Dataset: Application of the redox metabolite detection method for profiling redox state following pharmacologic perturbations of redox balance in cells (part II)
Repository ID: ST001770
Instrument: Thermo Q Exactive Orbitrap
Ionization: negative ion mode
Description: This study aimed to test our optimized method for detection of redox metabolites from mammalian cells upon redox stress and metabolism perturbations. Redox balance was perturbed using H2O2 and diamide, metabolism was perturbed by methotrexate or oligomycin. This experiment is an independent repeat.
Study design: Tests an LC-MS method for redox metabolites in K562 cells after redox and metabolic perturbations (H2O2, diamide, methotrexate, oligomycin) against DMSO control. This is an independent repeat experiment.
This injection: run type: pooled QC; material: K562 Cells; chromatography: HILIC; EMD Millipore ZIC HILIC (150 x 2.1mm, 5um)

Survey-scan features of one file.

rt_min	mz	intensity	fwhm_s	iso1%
3.99	258.096	1.2e6	8	-
3.99	258.008	1.2e6	8	-
4.03	257.871	2.0e6	11	-
4.03	202.987	1.8e6	11	-
4.03	350.965	1.3e6	11	-
4.03	395.182	1.2e6	6	-
4.03	257.932	1.1e6	6	-
4.06	110.991	3.6e7	11	-
4.06	301.012	1.5e6	8	-
4.08	394.756	1.3e6	11	-
4.10	812.924	3.4e6	28	-
4.10	416.948	1.8e6	21	-
4.10	394.882	1.6e6	10	-
4.13	124.987	2.7e6	13	-
4.13	173.007	2.1e6	15	-
4.13	229.998	1.9e6	23	-
4.13	352.982	1.8e6	8	-
4.13	229.016	1.6e6	14	-
4.13	78.906	1.3e6	8	-
4.17	122.991	4.5e7	13	-
4.17	140.982	1.6e7	19	-
4.17	175.010	5.6e6	40	-
4.17	164.989	2.5e6	21	-
4.17	212.984	2.0e6	13	-
4.20	111.994	3.7e6	51	-
4.20	259.971	2.1e6	8	-
4.20	258.029	1.9e6	19	-
4.20	123.999	1.8e6	8	-
4.22	233.982	9.6e6	40	-
4.24	394.945	1.2e7	8	-
4.24	106.996	3.0e6	19	-
4.24	243.985	2.2e6	14	-
4.26	306.967	1.5e6	8	-
4.28	112.987	2.9e6	17	-
4.28	257.933	2.7e6	14	-
4.28	226.009	2.5e6	7	-
4.28	301.012	2.0e6	8	-
4.28	286.972	1.5e6	13	-
4.28	416.948	1.3e6	4	-
4.31	305.971	5.2e6	45	-
4.31	197.481	4.7e6	25	-
4.31	225.997	4.2e6	36	-
4.31	214.987	4.0e6	45	-
4.31	120.999	2.9e6	23	-
4.31	228.996	1.9e6	9	-
4.31	273.965	1.3e6	11	-
4.35	170.995	8.6e6	49	-
4.35	276.982	5.8e6	24	-
4.35	134.007	3.7e6	47	-
4.35	257.871	3.6e6	18	-
4.35	394.757	2.6e6	12	-
4.35	233.977	2.0e6	16	-
4.35	257.952	2.0e6	8	-
4.35	395.031	1.7e6	8	-
4.36	261.533	2.0e6	47	-
4.38	135.986	6.5e6	53	-
4.38	171.015	5.9e6	49	-
4.38	398.957	5.8e6	32	-
4.38	178.051	3.0e6	8	-
4.38	258.094	3.0e6	33	-
4.42	230.990	4.5e7	45	2
4.42	257.993	1.9e7	41	-
4.42	274.980	1.0e7	44	-
4.42	304.978	8.0e6	45	-
4.42	261.973	7.0e6	42	-
4.42	275.973	6.0e6	42	-
4.42	171.988	5.8e6	47	-
4.42	151.981	5.6e6	55	-
4.42	259.971	2.9e6	8	-
4.42	106.996	2.9e6	25	-
4.42	140.991	2.5e6	21	-
4.42	229.998	2.3e6	8	-
4.42	205.974	2.3e6	49	-
4.42	206.990	2.0e6	11	-
4.42	350.965	1.9e6	6	-
4.42	395.054	1.6e6	8	-
4.45	198.990	1.2e7	45	-
4.45	230.981	1.1e7	39	-
4.45	352.971	8.4e6	34	-
4.45	277.976	7.6e6	42	-
4.45	162.002	5.7e6	45	-
4.45	174.984	4.9e6	47	-
4.45	168.046	2.7e6	23	-
4.45	262.989	2.6e6	19	-
4.45	258.548	1.3e6	11	-
4.49	307.989	3.9e7	43	-
4.49	397.964	3.8e7	47	13
4.49	140.982	2.2e7	32	-
4.49	154.985	1.3e7	51	-
4.49	199.983	7.0e6	47	-
4.49	245.982	6.1e6	34	-
4.49	256.974	4.2e6	32	-
4.49	262.983	4.2e6	6	-
4.49	258.008	3.0e6	19	-
4.49	87.995	2.5e6	32	-
4.49	88.107	2.2e6	8	-
4.49	395.174	2.2e6	4	-
4.49	82.996	1.9e6	17	-
4.49	78.906	1.9e6	32	-
4.49	352.981	1.8e6	10	-
